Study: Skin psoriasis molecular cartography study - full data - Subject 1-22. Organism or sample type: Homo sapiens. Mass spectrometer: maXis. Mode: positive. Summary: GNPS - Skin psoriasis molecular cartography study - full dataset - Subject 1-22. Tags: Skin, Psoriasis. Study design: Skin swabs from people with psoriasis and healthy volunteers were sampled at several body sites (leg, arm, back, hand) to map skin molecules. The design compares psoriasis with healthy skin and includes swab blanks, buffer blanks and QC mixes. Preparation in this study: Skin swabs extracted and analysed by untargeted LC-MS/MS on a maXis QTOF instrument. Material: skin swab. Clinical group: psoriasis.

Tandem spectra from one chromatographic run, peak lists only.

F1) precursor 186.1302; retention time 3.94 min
79.022 49
127.090 61
145.105 173
146.966 51
163.114 714
164.115 190
169.039 41
170.074 37
177.012 40
181.123 360
181.948 51
182.132 28
186.130 999

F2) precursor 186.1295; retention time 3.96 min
84.090 33
127.087 40
143.090 32
145.103 164
146.107 36
163.114 999
164.115 68
181.125 259
182.130 83
186.130 505

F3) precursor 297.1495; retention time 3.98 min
167.019 382
177.066 305
178.059 390
189.111 291
194.066 241
196.858 461
215.060 361
218.069 205
223.074 857
223.111 227
236.081 340
237.146 297
238.098 305
240.098 539
243.125 333
257.126 439
257.241 276
277.294 269
279.143 999
280.048 418
280.141 297
295.210 432

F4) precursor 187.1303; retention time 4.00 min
96.998 63
103.057 68
105.052 49
113.129 45
122.070 54
128.095 86
139.108 67
145.104 112
146.103 65
162.964 33
163.114 999
164.118 190
165.112 107
181.126 430
187.132 68

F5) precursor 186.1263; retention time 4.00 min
88.022 35
119.949 37
145.102 157
163.114 999
164.113 36
181.128 350
182.125 39
186.130 682

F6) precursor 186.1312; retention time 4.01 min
90.045 34
93.037 44
99.062 40
127.093 63
145.103 145
146.107 32
153.092 51
163.114 999
164.121 79
181.126 256
182.125 92
186.131 992

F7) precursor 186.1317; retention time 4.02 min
75.028 58
79.019 49
93.034 40
114.969 37
127.095 68
145.105 108
163.115 999
164.118 105
165.115 58
180.015 41
181.124 337
182.129 106
186.129 615

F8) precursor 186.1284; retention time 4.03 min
109.065 42
145.102 64
162.907 32
163.115 999
164.115 69
177.022 37
179.986 52
181.126 360
182.128 168

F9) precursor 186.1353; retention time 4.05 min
75.025 68
99.059 43
127.094 125
135.083 42
145.103 113
149.913 32
159.973 37
163.115 999
164.114 92
165.130 46
181.125 416
182.128 77

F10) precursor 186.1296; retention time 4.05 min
89.076 30
127.094 49
145.103 96
163.115 999
164.124 114
180.020 30
181.124 248
183.125 31
186.130 685

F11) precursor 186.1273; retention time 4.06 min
93.037 38
97.967 39
107.049 47
127.093 170
128.096 39
145.062 46
145.103 93
153.094 38
162.010 35
162.862 34
163.113 999
164.117 173
180.802 32
181.126 475
182.128 90
186.131 797

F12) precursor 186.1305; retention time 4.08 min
127.094 35
145.104 123
146.102 34
163.115 999
164.118 59
181.126 332
186.130 533

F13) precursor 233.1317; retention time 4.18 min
86.097 128
91.052 126
105.065 211
117.068 83
173.090 101
187.107 75
191.082 110
205.098 101
206.099 91
217.106 110
218.109 197
221.031 128
233.132 999

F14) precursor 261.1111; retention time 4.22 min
75.005 42
88.074 109
122.079 127
183.110 157
195.978 170
219.162 94
261.108 999

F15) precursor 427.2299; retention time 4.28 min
111.081 112
174.986 53
182.128 99
211.091 111
226.106 90
251.082 66
253.150 67
267.118 37
305.044 83
311.126 68
352.188 75
355.199 51
356.126 30
376.116 70
379.231 53
380.057 83
393.250 131
395.208 63
395.288 47
409.247 89
425.101 57
427.233 999

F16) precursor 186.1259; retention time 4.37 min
93.036 96
95.010 200
127.093 160
135.080 180
143.090 144
145.104 200
159.090 236
163.114 999
164.115 412
169.127 172
180.011 204
181.127 555
181.946 176

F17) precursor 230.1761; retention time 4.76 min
76.041 679
95.087 180
133.099 82
155.143 865
156.141 109
191.101 156
230.178 999

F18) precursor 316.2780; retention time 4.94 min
86.059 34
97.059 47
97.100 44
129.129 32
149.063 37
197.192 118
214.229 33
248.227 36
248.254 37
250.254 156
251.255 71
260.245 90
262.256 69
268.264 41
278.245 46
280.262 999
281.266 211
298.273 205

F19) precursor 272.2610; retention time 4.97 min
159.063 38
176.841 52
221.142 80
226.249 49
236.249 59
237.232 38
238.183 59
254.245 999
255.255 195
272.263 146

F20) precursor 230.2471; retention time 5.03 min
205.137 39
212.239 38
228.152 42
228.229 25
230.250 999

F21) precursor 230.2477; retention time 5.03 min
137.069 33
183.107 35
194.987 15
212.237 28
228.272 33
230.250 999

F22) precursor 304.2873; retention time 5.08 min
153.133 103
213.096 64
220.840 28
250.249 103
256.263 80
263.133 51
268.265 31
285.901 63
286.272 49
286.359 45
287.084 31
287.188 48
302.259 57
304.285 999

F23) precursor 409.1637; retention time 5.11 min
105.936 20
133.095 72
188.088 39
193.082 34
210.010 40
231.095 18
262.871 60
289.101 81
357.226 51
372.162 36
377.231 37
393.232 67
394.235 21
409.166 999

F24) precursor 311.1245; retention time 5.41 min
117.090 365
142.935 45
177.936 110
205.130 165
222.978 93
253.102 179
254.185 107
268.272 427
309.289 200
311.125 999

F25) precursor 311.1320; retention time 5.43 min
113.133 825
119.051 839
233.170 521
235.242 188
250.112 999
259.140 926
285.198 767
303.813 275
309.154 622
309.295 738

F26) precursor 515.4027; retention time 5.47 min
76.039 117
109.100 31
165.160 58
183.177 156
190.096 33
258.206 999
259.210 317

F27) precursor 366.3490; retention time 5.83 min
99.084 87
118.096 93
129.048 52
155.043 80
195.037 77
208.088 27
223.086 115
253.281 75
280.798 49
282.279 689
283.289 168
283.343 21
311.067 56
321.141 71
322.273 64
329.244 78
343.190 81
347.286 109
350.293 64
366.348 999

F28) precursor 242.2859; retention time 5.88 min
108.091 25
218.055 90
242.288 999

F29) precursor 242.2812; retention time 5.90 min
79.902 36
97.098 126
136.078 154
181.121 83
242.285 999

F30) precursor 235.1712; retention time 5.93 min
177.163 113
179.109 83
188.120 71
212.960 49
217.106 34
217.162 68
220.141 58
235.173 999

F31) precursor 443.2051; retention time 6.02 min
142.935 97
205.014 74
221.082 81
223.067 100
227.133 135
255.147 125
259.002 82
314.194 37
329.199 61
382.250 133
424.250 25
425.287 60
441.302 61
443.209 999

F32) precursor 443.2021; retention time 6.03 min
96.047 57
129.062 68
179.062 70
184.071 100
209.099 74
229.143 55
237.079 78
273.020 71
279.024 49
283.154 41
285.213 70
323.223 54
333.138 102
335.215 64
383.192 28
403.314 62
405.223 56
443.202 999

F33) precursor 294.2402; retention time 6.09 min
111.114 86
123.082 149
126.068 111
135.119 120
179.139 326
181.121 56
217.142 113
225.082 19
235.142 81
246.948 89
277.217 275
294.236 999

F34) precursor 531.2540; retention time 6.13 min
111.084 125
133.088 114
174.142 122
177.113 85
209.119 69
221.084 96
239.102 125
265.182 66
267.194 83
279.269 69
281.052 77
281.210 76
327.254 57
331.118 66
371.214 91
452.319 80
489.376 54
499.321 74
507.122 60
529.067 71
529.360 60
531.259 999

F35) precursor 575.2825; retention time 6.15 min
100.085 39
177.136 36
178.990 26
193.056 42
194.131 41
229.151 30
236.082 28
239.077 27
271.140 34
291.160 29
329.270 26
381.300 28
385.226 27
385.270 30
387.244 27
427.317 37
455.338 38
513.330 28
533.094 30
537.344 26
555.319 66
575.282 999

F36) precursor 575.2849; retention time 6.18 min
133.088 41
151.033 39
153.125 35
221.144 36
238.042 43
239.090 63
265.118 43
265.169 31
291.128 32
295.135 31
375.190 34
409.217 31
417.252 57
451.373 31
455.336 99
456.332 76
471.310 33
495.335 65
495.383 68
496.387 111
522.016 34
575.282 999

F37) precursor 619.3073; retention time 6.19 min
204.977 23
225.937 37
228.914 30
245.935 27
269.942 49
274.936 29
287.950 32
288.932 23
290.932 29
291.948 30
331.950 46
351.961 41
373.964 35
393.968 66
415.984 23
456.003 37
475.999 55
499.358 110
539.356 29
540.012 122
558.023 49
619.310 999

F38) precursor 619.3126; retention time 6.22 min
245.932 47
254.919 56
267.941 84
274.934 65
289.942 73
291.937 45
292.923 74
311.943 47
331.947 65
373.958 48
393.967 73
413.975 92
456.002 49
475.999 56
477.992 114
499.361 114
500.363 45
539.350 45
539.424 49
540.005 151
558.009 56
619.306 999

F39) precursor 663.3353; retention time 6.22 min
90.973 13
211.156 12
227.128 10
260.167 13
287.139 19
333.184 10
371.242 12
386.184 11
405.298 14
421.276 13
427.268 14
447.287 11
457.368 16
458.334 13
459.346 10
517.391 10
543.385 87
544.388 41
627.385 13
642.446 12
661.416 16
663.337 999

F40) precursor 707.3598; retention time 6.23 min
133.086 41
133.101 33
173.093 33
174.137 30
189.100 36
189.118 32
199.125 42
239.089 44
254.050 35
295.185 40
337.220 37
363.202 38
365.144 34
383.256 35
444.219 31
491.077 36
541.327 36
587.406 41
704.417 32
705.379 33
705.418 54
707.361 999

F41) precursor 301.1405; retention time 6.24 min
107.074 128
243.292 96
244.058 107
285.243 122
297.229 83
299.182 96
301.144 999

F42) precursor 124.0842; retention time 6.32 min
123.090 86
124.036 74
124.087 999

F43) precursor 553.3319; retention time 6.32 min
125.096 116
151.978 114
164.120 135
171.107 90
193.091 116
211.094 90
245.135 55
249.101 90
271.143 88
295.191 91
301.154 62
341.943 62
356.928 65
409.223 93
454.939 80
532.120 52
538.992 57
546.955 76
550.621 111
551.354 190
551.667 52
553.335 999

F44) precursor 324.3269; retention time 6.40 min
191.188 95
265.136 107
267.264 76
283.260 61
304.180 61
324.326 999

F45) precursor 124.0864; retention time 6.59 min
123.070 72
124.037 151
124.087 999

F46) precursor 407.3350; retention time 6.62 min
97.065 268
112.120 231
133.087 149
155.006 153
177.115 281
184.085 206
201.162 281
226.045 322
239.145 149
263.082 272
265.250 198
289.891 264
292.202 136
301.271 206
323.217 107
325.271 999
346.313 190
348.273 173
356.740 74
397.232 87
405.234 194

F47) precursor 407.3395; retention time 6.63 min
89.060 106
109.069 140
133.091 229
201.044 81
211.142 187
212.980 190
213.226 159
239.155 126
245.143 98
290.185 131
325.273 999
326.277 78
326.305 75
326.364 50
363.304 75
407.344 572

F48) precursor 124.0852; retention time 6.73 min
123.094 189
124.037 220
124.087 999

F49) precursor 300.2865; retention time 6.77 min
95.085 61
109.106 89
113.094 67
124.126 120
128.151 85
199.150 43
223.138 72
281.245 33
282.277 54
283.254 39
300.288 999

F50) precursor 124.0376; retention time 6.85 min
124.035 180
124.063 70
124.086 999

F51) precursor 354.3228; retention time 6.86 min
117.071 86
128.098 133
131.092 93
150.062 80
165.167 71
181.105 113
225.182 86
231.141 68
245.228 63
261.220 76
263.230 186
264.239 151
295.261 60
313.202 60
313.294 151
314.297 70
331.261 88
331.300 999
332.301 570
333.310 148
338.138 70
352.331 100

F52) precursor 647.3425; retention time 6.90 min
160.085 27
170.128 26
183.103 24
190.094 34
221.078 30
239.085 55
246.158 42
269.172 27
284.118 27
291.235 31
319.197 24
321.181 30
360.198 23
440.359 25
459.124 24
519.319 25
527.389 91
551.312 26
627.445 25
645.036 26
645.398 24
647.340 999

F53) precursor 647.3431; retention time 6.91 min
176.151 34
195.057 26
201.122 25
221.131 31
238.164 22
254.108 21
305.208 21
320.175 26
321.166 21
322.283 21
347.247 24
401.308 21
407.096 25
422.318 22
493.331 23
527.390 100
528.385 51
567.452 37
583.412 36
612.431 23
626.421 21
647.340 999

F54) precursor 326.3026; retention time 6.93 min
95.013 116
109.102 101
247.248 134
265.256 86
307.259 79
308.288 171
326.302 999

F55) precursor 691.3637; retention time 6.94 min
110.078 28
162.103 24
171.111 25
189.154 24
190.120 21
203.162 24
205.091 22
251.171 20
259.173 22
287.173 25
299.256 21
401.225 25
409.209 28
415.252 23
571.417 85
589.433 22
611.479 44
612.416 24
671.487 22
672.863 25
689.401 24
691.372 999

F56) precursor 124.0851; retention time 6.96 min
124.037 210
124.087 999

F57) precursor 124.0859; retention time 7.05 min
123.046 43
123.086 77
124.037 210
124.086 999

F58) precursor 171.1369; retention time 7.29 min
129.039 999

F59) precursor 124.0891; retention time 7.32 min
123.091 26
124.038 394
124.088 999
124.513 14

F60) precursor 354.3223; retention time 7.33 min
95.018 87
97.099 53
99.061 83
117.073 76
123.078 44
125.076 39
131.045 44
131.086 65
132.089 66
167.001 50
203.185 39
240.135 40
253.231 34
313.290 169
314.298 86
330.999 46
331.300 999
332.302 261
333.303 57
335.178 43
338.314 35
350.311 70

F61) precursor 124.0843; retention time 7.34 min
107.060 37
124.088 999

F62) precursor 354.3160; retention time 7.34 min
77.003 51
95.017 50
97.047 52
97.105 44
99.062 63
109.102 40
117.077 46
121.070 41
135.078 38
147.083 52
159.123 42
184.072 58
193.159 45
238.773 40
253.111 41
280.067 43
313.292 294
314.306 58
331.302 622
332.306 365
350.319 116
354.320 999

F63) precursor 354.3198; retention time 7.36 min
95.014 86
117.072 32
121.067 36
131.089 127
147.085 32
157.107 32
201.163 34
205.171 43
212.164 33
224.142 42
251.278 46
263.237 37
295.283 95
297.141 33
313.294 182
331.201 56
331.303 999
332.302 174
335.291 33
337.222 34
349.308 137
354.318 667
